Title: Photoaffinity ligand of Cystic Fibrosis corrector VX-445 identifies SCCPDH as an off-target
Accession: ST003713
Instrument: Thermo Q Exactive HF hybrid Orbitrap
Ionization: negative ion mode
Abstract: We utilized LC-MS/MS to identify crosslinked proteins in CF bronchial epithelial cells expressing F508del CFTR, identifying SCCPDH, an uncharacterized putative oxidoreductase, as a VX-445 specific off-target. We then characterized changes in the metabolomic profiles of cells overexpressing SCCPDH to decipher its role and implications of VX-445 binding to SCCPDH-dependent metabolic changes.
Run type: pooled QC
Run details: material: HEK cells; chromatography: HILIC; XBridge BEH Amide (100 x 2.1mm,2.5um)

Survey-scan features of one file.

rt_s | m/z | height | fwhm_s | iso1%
288 | 317.006 | 6.3e4 | 21 | -
288 | 176.997 | 4.6e4 | 15 | -
288 | 257.005 | 2.7e4 | 19 | -
288 | 503.180 | 2.5e4 | 10 | -
288 | 229.048 | 2.5e4 | 9 | -
288 | 537.018 | 2.4e4 | 13 | -
288 | 435.008 | 2.4e4 | 50 | -
288 | 459.010 | 2.4e4 | 24 | -
289 | 435.192 | 1.1e5 | 8 | 31
289 | 146.045 | 8.3e4 | 7 | -
289 | 432.173 | 5.0e4 | 8 | -
289 | 393.035 | 5.1e4 | 8 | -
289 | 130.992 | 4.5e4 | 22 | -
289 | 410.191 | 3.1e4 | 7 | -
289 | 445.031 | 2.7e4 | 10 | -
289 | 129.019 | 1.2e5 | 10 | -
289 | 187.941 | 1.1e5 | 14 | -
289 | 413.210 | 6.7e4 | 7 | -
289 | 273.017 | 5.5e4 | 16 | -
289 | 94.995 | 4.9e4 | 28 | -
289 | 232.931 | 4.3e4 | 14 | -
289 | 136.964 | 3.3e4 | 11 | -
289 | 477.205 | 3.0e4 | 6 | -
289 | 186.998 | 2.7e4 | 16 | -
289 | 223.020 | 2.6e4 | 12 | -
289 | 363.009 | 2.6e4 | 23 | -
289 | 229.937 | 2.5e4 | 13 | -
289 | 638.309 | 2.4e4 | 4 | -
289 | 269.005 | 2.4e4 | 20 | -
289 | 477.037 | 2.4e4 | 14 | -
290 | 571.290 | 7.7e4 | 6 | 28
290 | 259.001 | 6.9e4 | 24 | -
290 | 409.217 | 6.4e4 | 6 | -
290 | 144.991 | 5.7e4 | 16 | -
290 | 241.010 | 5.5e4 | 19 | -
290 | 209.004 | 5.2e4 | 15 | -
290 | 349.013 | 5.0e4 | 22 | -
290 | 305.023 | 4.2e4 | 13 | -
290 | 119.034 | 4.2e4 | 11 | -
290 | 271.070 | 4.1e4 | 10 | -
290 | 289.012 | 3.2e4 | 27 | -
290 | 377.006 | 3.0e4 | 21 | -
290 | 363.028 | 2.8e4 | 19 | -
290 | 144.102 | 2.7e4 | 6 | -
290 | 288.992 | 2.6e4 | 23 | -
290 | 335.014 | 2.5e4 | 19 | -
290 | 255.026 | 2.5e4 | 14 | -
290 | 387.009 | 2.5e4 | 23 | -
290 | 379.231 | 2.4e4 | 6 | -
290 | 365.024 | 2.7e4 | 15 | -
290 | 154.088 | 1.5e5 | 9 | 9
290 | 181.991 | 6.7e4 | 7 | -
290 | 116.050 | 6.5e4 | 8 | -
290 | 172.130 | 4.2e4 | 4 | -
290 | 204.085 | 3.9e4 | 9 | -
290 | 483.009 | 3.3e4 | 14 | -
290 | 185.006 | 3.1e4 | 11 | -
290 | 258.110 | 2.7e4 | 5 | -
290 | 117.019 | 2.6e4 | 10 | -
290 | 238.995 | 2.6e4 | 52 | -
291 | 319.002 | 4.7e4 | 39 | -
291 | 381.019 | 4.4e4 | 21 | -
291 | 286.996 | 3.6e4 | 18 | -
291 | 487.021 | 3.6e4 | 18 | -
291 | 142.992 | 2.8e4 | 19 | -
291 | 271.001 | 2.4e4 | 33 | -
291 | 173.118 | 2.4e4 | 9 | -
291 | 153.000 | 2.4e4 | 13 | -
291 | 331.022 | 3.3e4 | 20 | -
291 | 395.015 | 2.6e4 | 18 | -
291 | 206.988 | 2.5e4 | 26 | -
291 | 461.006 | 2.4e4 | 25 | -
291 | 367.020 | 2.4e4 | 15 | -
292 | 101.024 | 7.9e4 | 9 | -
292 | 268.110 | 2.9e4 | 9 | -
292 | 249.019 | 2.6e4 | 11 | -
292 | 469.200 | 2.5e4 | 9 | -
292 | 359.056 | 1.9e5 | 8 | 23
292 | 215.033 | 8.1e4 | 9 | -
292 | 463.022 | 3.1e4 | 20 | -
292 | 171.007 | 2.9e4 | 10 | -
292 | 401.213 | 2.8e4 | 9 | -
292 | 367.233 | 2.4e4 | 7 | -
293 | 130.087 | 1.9e5 | 2 | -
293 | 232.059 | 7.2e4 | 12 | -
293 | 352.185 | 4.6e4 | 6 | -
293 | 146.965 | 3.9e4 | 12 | -
293 | 445.176 | 3.5e4 | 7 | -
293 | 342.076 | 3.3e4 | 13 | -
293 | 419.032 | 2.7e4 | 19 | -
293 | 463.003 | 2.7e4 | 19 | -
293 | 497.025 | 2.5e4 | 16 | -
293 | 486.179 | 2.5e4 | 7 | -
293 | 135.006 | 2.4e4 | 15 | -
293 | 241.113 | 3.2e4 | 8 | -
293 | 131.009 | 3.1e4 | 6 | -
293 | 217.029 | 2.8e4 | 10 | -
293 | 447.028 | 2.7e4 | 16 | -
293 | 159.029 | 2.7e4 | 4 | -
294 | 296.074 | 6.3e4 | 6 | -
